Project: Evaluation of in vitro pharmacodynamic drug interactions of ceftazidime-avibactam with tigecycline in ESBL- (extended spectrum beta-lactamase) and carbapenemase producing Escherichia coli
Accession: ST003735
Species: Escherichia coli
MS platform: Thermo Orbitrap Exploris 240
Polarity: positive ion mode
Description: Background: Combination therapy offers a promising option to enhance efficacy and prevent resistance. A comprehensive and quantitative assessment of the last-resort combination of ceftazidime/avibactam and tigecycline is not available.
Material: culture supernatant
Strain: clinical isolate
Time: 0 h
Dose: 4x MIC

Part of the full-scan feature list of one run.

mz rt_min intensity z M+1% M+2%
561.300 4.31 5.7e5 - - -
742.470 4.32 1.9e6 1 31 -
607.380 4.32 9.3e5 - - -
562.326 4.32 9.2e5 - - -
414.235 4.32 6.2e5 - - -
546.349 4.34 1.9e6 - - -
214.118 4.34 1.5e6 - - -
334.179 4.34 1.4e6 - - -
346.233 4.34 8.6e5 - - -
244.192 4.34 7.1e5 - - -
574.380 4.34 6.1e5 - - -
229.062 4.35 1.1e6 - - -
229.173 4.35 8.1e5 - - -
229.248 4.37 9.0e5 - - -
698.444 4.38 2.1e6 - - -
701.443 4.38 8.5e5 - - -
755.501 4.40 1.3e6 1 43 -
229.172 4.40 1.2e6 - - -
562.370 4.40 1.1e6 - - -
712.478 4.40 7.6e5 - - -
492.278 4.40 6.6e5 - - -
417.216 4.42 2.0e6 - - -
181.097 4.42 1.1e6 - - -
242.194 4.42 1.1e6 - - -
552.279 4.42 9.4e5 - - -
714.475 4.42 8.7e5 - - -
132.105 4.42 7.9e5 - - -
229.183 4.42 7.7e5 - - -
699.447 4.43 1.2e6 - - -
536.305 4.43 1.1e6 - - -
711.475 4.45 1.7e6 - - -
243.183 4.45 1.6e6 - - -
212.074 4.45 1.3e6 1 25 -
424.263 4.45 7.5e5 - - -
562.382 4.45 6.5e5 - - -
225.160 4.46 4.2e6 1 16 -
132.098 4.46 9.4e5 - - -
508.253 4.46 7.7e5 - - -
591.352 4.46 6.1e5 - - -
387.122 4.46 5.8e5 - - -
173.128 4.48 4.3e6 1 14 -
132.104 4.48 2.6e6 - - -
299.160 4.48 2.6e6 1 9 -
527.307 4.48 1.4e6 - - -
242.180 4.48 8.6e5 - - -
540.337 4.48 8.5e5 - - -
620.364 4.48 6.5e5 - - -
543.386 4.48 6.0e5 - - -
201.123 4.49 5.3e6 1 10 -
473.297 4.49 3.6e6 1 28 -
663.428 4.49 2.7e6 1 36 -
354.200 4.49 2.5e6 - - -
358.208 4.49 1.5e6 - - -
221.092 4.49 1.3e6 - - -
531.358 4.49 5.7e5 - - -
392.218 4.51 2.3e6 - - -
214.086 4.51 1.9e6 - - -
158.096 4.51 1.6e6 1 21 -
559.381 4.51 1.1e6 - - -
685.409 4.51 8.0e5 1 37 -
72.081 4.52 2.0e6 - - -
297.155 4.52 6.6e5 - - -
626.375 4.54 2.7e6 1 38 -
433.244 4.54 8.2e5 - - -
130.097 4.54 8.1e5 - - -
295.161 4.57 2.4e6 - - -
264.136 4.57 1.3e6 - - -
296.162 4.57 8.5e5 - - -
547.352 4.57 6.6e5 - - -
589.322 4.59 1.5e6 1 39 -
136.076 4.59 1.4e6 - - -
287.171 4.60 2.0e6 - - -
523.312 4.62 3.4e6 1 32 -
423.260 4.62 3.0e6 - - -
302.207 4.62 1.5e6 1 20 -
564.339 4.62 1.4e6 - - -
278.138 4.62 6.4e5 - - -
314.207 4.63 2.2e6 - - -
136.075 4.63 9.8e5 - - -
666.334 4.63 6.0e5 - - -
297.126 4.63 5.8e5 - - -
557.296 4.65 2.0e6 1 39 -
72.081 4.65 1.8e6 - - -
104.053 4.65 6.1e5 - - -
443.250 4.65 5.7e5 - - -
311.102 4.66 4.6e6 1 20 -
295.176 4.66 1.5e6 - - -
264.136 4.68 4.1e6 - - -
288.149 4.68 2.3e6 1 16 -
614.271 4.68 5.7e5 - - -
228.417 4.69 1.4e6 - - -
333.121 4.69 6.9e5 - - -
187.144 4.71 2.5e6 - - -
207.088 4.71 1.2e6 - - -
523.239 4.71 9.5e5 - - -
370.174 4.72 3.5e6 1 21 -
166.081 4.72 3.0e6 - - -
333.144 4.72 1.5e6 1 22 -
561.292 4.72 8.4e5 - - -
458.305 4.72 7.7e5 - - -
70.065 4.74 6.4e6 1 9 -
167.083 4.74 2.3e6 - - -
542.354 4.74 1.7e6 - - -
600.323 4.74 1.1e6 - - -
634.308 4.74 1.1e6 - - -
236.092 4.74 1.1e6 - - -
452.250 4.74 7.2e5 - - -
121.065 4.74 5.8e5 - - -
166.082 4.76 4.3e6 - - -
131.049 4.76 3.3e6 - - -
263.127 4.76 3.2e6 1 25 -
263.198 4.76 2.0e6 - - -
263.082 4.76 1.7e6 - - -
132.097 4.76 1.6e6 - - -
166.116 4.76 1.3e6 - - -
595.276 4.76 1.2e6 - - -
166.058 4.76 1.1e6 - - -
107.049 4.76 1.1e6 - - -
70.065 4.77 7.0e6 1 9 -
264.136 4.77 6.4e6 - - -
149.060 4.77 6.2e6 1 12 -
192.102 4.77 5.5e6 1 14 -
491.286 4.77 5.3e6 1 24 -
178.086 4.77 1.1e6 - - -
471.292 4.77 9.2e5 - - -
267.110 4.77 7.3e5 - - -
171.103 4.77 7.2e5 - - -
346.233 4.77 6.5e5 - - -
301.095 4.79 3.4e6 1 16 -
65.785 4.79 2.2e6 - - -
251.136 4.79 1.3e6 - - -
266.146 4.79 1.1e6 - - -
65.785 4.79 8.3e5 - - -
217.133 4.79 7.5e5 - - -
554.318 4.79 6.8e5 - - -
118.065 4.79 5.9e5 - - -
525.270 4.80 6.5e6 1 35 -
537.255 4.80 2.4e6 - - -
126.101 4.80 2.2e6 - - -
576.338 4.80 2.2e6 - - -
580.333 4.80 1.8e6 - - -
152.056 4.80 1.6e6 - - -
245.128 4.80 1.1e6 - - -
481.265 4.80 9.3e5 - - -
121.078 4.80 6.8e5 - - -
414.188 4.80 6.7e5 - - -
455.226 4.80 6.0e5 - - -
547.252 4.80 6.0e5 - - -
103.054 4.82 4.1e6 - - -
285.121 4.82 3.3e6 1 22 -
263.079 4.82 1.7e6 - - -
229.162 4.82 1.3e6 - - -
154.086 4.82 1.1e6 - - -
468.281 4.82 7.7e5 - - -
305.174 4.83 2.7e6 - - -
268.133 4.83 2.2e6 1 25 -
190.086 4.83 1.9e6 - - -
228.418 4.83 1.5e6 - - -
105.070 4.83 1.3e6 - - -
166.095 4.83 7.4e5 - - -
335.179 4.83 6.0e5 - - -
610.355 4.85 3.4e6 - - -
516.339 4.85 2.6e6 1 35 -
509.239 4.85 1.6e6 - - -
263.156 4.85 1.3e6 - - -
538.258 4.85 8.0e5 - - -
581.337 4.85 7.9e5 - - -
70.065 4.86 5.1e6 1 11 -
132.099 4.86 3.3e6 - - -
86.094 4.86 1.4e6 - - -
263.119 4.86 9.4e5 - - -
157.097 4.86 5.7e5 - - -
247.108 4.88 5.2e6 1 18 -
214.086 4.88 1.4e6 - - -
122.096 4.88 1.4e6 - - -
158.096 4.88 1.2e6 - - -
289.195 4.88 6.9e5 - - -
408.213 4.89 2.5e6 1 28 -
611.358 4.89 1.0e6 - - -
577.341 4.89 7.6e5 - - -
269.089 4.89 6.5e5 - - -
550.323 4.91 5.9e6 1 31 -
234.149 4.91 5.2e6 - - -
326.147 4.91 2.4e6 - - -
648.311 4.91 7.9e5 - - -
510.242 4.91 6.3e5 - - -
288.192 4.92 6.0e6 - - -
440.214 4.92 9.1e5 - - -
257.174 4.94 4.1e6 - - -
503.271 4.94 3.4e6 1 25 -
132.081 4.94 1.6e6 - - -
291.134 4.94 1.5e6 1 25 -
371.265 4.94 8.8e5 - - -
373.255 4.94 8.2e5 - - -
86.098 4.96 2.1e6 - - -
310.173 4.96 1.3e6 - - -
171.113 4.96 1.3e6 - - -
64.045 4.96 6.2e5 - - -
388.198 4.96 6.0e5 - - -
133.099 4.97 2.8e6 - - -
197.128 4.97 1.5e6 - - -
134.108 4.97 1.4e6 - - -
228.416 4.97 1.2e6 - - -
235.152 4.97 1.0e6 - - -
311.171 4.97 5.9e5 - - -
380.218 4.99 3.3e6 1 27 -
626.398 4.99 1.3e6 - - -
213.077 4.99 6.1e5 - - -
132.105 5.00 6.8e6 - - -
132.123 5.00 2.3e6 - - -
492.212 5.00 2.1e6 1 34 -
374.147 5.00 1.1e6 - - -
393.211 5.00 8.8e5 - - -
143.118 5.00 8.2e5 - - -
367.105 5.00 6.7e5 - - -
563.355 5.00 6.4e5 - - -
158.117 5.02 3.7e6 1 12 -
92.110 5.02 3.2e6 - - -
336.191 5.02 2.4e6 - - -
254.152 5.02 2.3e6 - - -
598.323 5.02 1.5e6 1 35 -
87.093 5.02 1.4e6 - - -
612.305 5.02 9.5e5 1 30 -
557.296 5.02 9.0e5 1 38 -
642.349 5.02 8.4e5 - - -
293.160 5.02 7.5e5 - - -
186.112 5.02 6.9e5 - - -
63.540 5.02 6.7e5 - - -
447.202 5.02 6.2e5 - - -
200.164 5.03 5.5e6 1 10 -
334.176 5.03 2.2e6 1 26 -
263.134 5.03 2.1e6 - - -
409.184 5.03 1.9e6 1 23 -
591.280 5.03 1.8e6 1 40 -
657.291 5.03 8.8e5 - - -
727.354 5.03 7.5e5 - - -
122.081 5.05 6.8e6 - - -
255.158 5.05 6.3e6 1 12 -
195.113 5.05 2.7e6 - - -
160.108 5.05 1.0e6 - - -
321.156 5.05 8.5e5 - - -
84.081 5.05 6.1e5 - - -
633.360 5.06 2.8e6 1 32 -
72.081 5.06 2.1e6 - - -
132.123 5.06 1.4e6 - - -
673.391 5.06 5.8e5 - - -
254.154 5.08 2.6e6 - - -
624.382 5.08 2.1e6 1 34 -
281.098 5.08 1.1e6 - - -
725.339 5.08 9.3e5 - - -
330.202 5.08 8.6e5 - - -
599.375 5.08 8.5e5 1 37 -
254.173 5.08 6.2e5 - - -
254.215 5.08 5.9e5 - - -
372.232 5.10 2.3e6 - - -
390.169 5.11 2.0e6 1 24 -
254.154 5.11 1.6e6 - - -
582.295 5.11 1.1e6 - - -
132.065 5.11 9.0e5 - - -
371.240 5.13 2.5e6 1 22 -
302.207 5.13 1.7e6 - - -
372.176 5.14 1.5e6 - - -
322.176 5.14 8.2e5 - - -
90.055 5.16 3.9e6 - - -
74.060 5.16 1.4e6 - - -
428.250 5.17 1.4e6 1 24 -
397.256 5.17 1.2e6 1 26 -
299.233 5.17 1.0e6 1 21 -
277.085 5.17 8.6e5 - - -
458.228 5.19 9.8e5 1 30 -
181.097 5.19 8.6e5 - - -
69.070 5.20 1.6e6 - - -
646.392 5.20 1.4e6 1 39 -
440.250 5.20 1.3e6 1 21 -
117.102 5.20 6.8e5 - - -
129.102 5.22 5.4e6 - - -
240.145 5.22 2.9e6 1 8 -
265.112 5.22 1.6e6 - - -
277.168 5.22 1.1e6 1 18 -
708.428 5.22 9.0e5 - - -
579.299 5.22 7.6e5 1 42 -
595.326 5.23 6.3e6 1 29 -
686.423 5.23 2.4e6 1 46 -
259.144 5.23 1.7e6 - - -
635.375 5.23 1.7e6 1 39 -
649.391 5.23 1.0e6 1 36 -
358.119 5.25 3.0e6 1 16 9
342.146 5.25 1.7e6 1 17 -
84.081 5.25 1.4e6 - - -
118.086 5.26 5.6e6 - - -
593.365 5.26 3.9e6 1 39 7
276.163 5.26 9.4e5 - - -
217.137 5.28 2.5e6 - - -
525.302 5.28 2.1e6 1 25 -
245.132 5.28 2.1e6 1 13 -
449.216 5.28 2.0e6 - - -
547.327 5.28 1.8e6 1 28 -
548.311 5.28 1.7e6 1 26 -
534.295 5.28 1.6e6 1 37 -
227.139 5.28 1.5e6 1 16 -
625.337 5.28 1.2e6 - - -
366.202 5.28 1.1e6 1 28 -
256.097 5.28 1.0e6 - - -
433.242 5.28 9.8e5 - - -
639.320 5.28 7.9e5 1 43 -
398.169 5.28 7.2e5 - - -
545.311 5.28 6.1e5 1 30 -
481.265 5.29 4.2e6 1 29 -
213.123 5.29 2.8e6 1 11 -
84.081 5.29 1.2e6 - - -
637.358 5.29 1.1e6 1 36 -
588.359 5.29 8.4e5 - - -
383.248 5.29 7.4e5 - - -
664.402 5.29 6.5e5 - - -
133.108 5.29 5.9e5 - - -
70.065 5.31 3.4e6 - - -
218.151 5.31 8.8e5 - - -
412.184 5.31 8.5e5 1 19 -
209.128 5.33 1.2e6 - - -
382.245 5.34 3.7e6 - - -
144.102 5.34 2.1e6 - - -
171.149 5.34 9.1e5 - - -
625.391 5.34 9.0e5 1 51 -
356.218 5.36 7.5e5 - - -
424.208 5.37 1.6e6 1 22 -
72.079 5.37 1.1e6 - - -
293.113 5.37 1.0e6 - - -
132.108 5.37 6.4e5 - - -
601.391 5.39 1.1e6 1 45 -
610.307 5.39 1.1e6 - - -
228.419 5.39 6.2e5 - - -
132.098 5.40 3.2e6 - - -
638.423 5.40 2.6e6 1 42 8
115.086 5.40 1.9e6 - - -
257.161 5.40 1.2e6 - - -
215.132 5.40 8.1e5 - - -
84.081 5.40 6.9e5 - - -
728.454 5.40 5.9e5 - - -
577.337 5.42 1.2e6 - - -
197.128 5.42 1.2e6 - - -
229.167 5.42 1.1e6 - - -
295.176 5.42 1.0e6 - - -
618.323 5.42 7.3e5 - - -
168.015 5.42 6.2e5 - - -
138.116 5.42 5.9e5 - - -
479.297 5.43 6.8e6 1 24 -
211.144 5.43 5.3e6 1 12 -
546.349 5.43 4.6e6 1 30 -
178.086 5.43 3.0e6 1 12 -
629.386 5.43 1.9e6 1 31 -
182.092 5.43 1.5e6 - - -
691.422 5.43 1.2e6 1 37 -
319.199 5.43 1.2e6 - - -
300.191 5.43 1.2e6 1 23 -
132.122 5.43 9.6e5 - - -
587.376 5.43 6.7e5 - - -
366.213 5.43 6.4e5 - - -
657.378 5.45 5.1e6 1 34 9
673.352 5.45 3.0e6 1 38 10
453.210 5.45 2.1e6 1 23 -
642.417 5.45 6.7e5 - - -
603.370 5.45 5.9e5 - - -
209.103 5.47 2.9e6 1 11 7
350.147 5.47 8.4e5 - - -
92.110 5.48 4.5e6 - - -
566.321 5.48 2.0e6 1 30 -
421.160 5.48 1.4e6 1 19 -
69.070 5.50 6.5e6 - - -
132.105 5.50 2.8e6 - - -
116.082 5.50 2.6e6 - - -
132.106 5.50 2.6e6 - - -
612.359 5.50 2.0e6 1 20 -
677.407 5.50 1.6e6 1 25 -
384.158 5.50 1.5e6 - - -
667.368 5.50 1.1e6 1 46 -
132.081 5.50 9.9e5 - - -
132.106 5.50 9.5e5 - - -
297.155 5.50 8.1e5 - - -
457.263 5.50 7.7e5 - - -
164.070 5.51 4.3e6 1 12 -
634.343 5.51 1.3e6 1 53 -
156.042 5.51 1.2e6 - - -
437.237 5.51 1.0e6 - - -
233.161 5.53 3.7e6 1 10 -
429.270 5.53 2.3e6 1 27 -
226.161 5.53 7.3e5 - - -
132.123 5.53 6.9e5 - - -
585.360 5.54 8.7e5 1 29 -
221.092 5.54 6.3e5 - - -
574.344 5.54 6.3e5 1 29 -
394.197 5.56 1.6e6 1 19 -
575.321 5.56 1.6e6 - - -
227.152 5.56 1.4e6 - - -
640.402 5.56 1.0e6 1 27 -
330.202 5.56 6.8e5 - - -
490.185 5.57 8.9e5 - - -
212.139 5.59 1.6e6 - - -
159.076 5.59 9.4e5 - - -
215.132 5.59 9.0e5 - - -
322.176 5.59 8.5e5 - - -
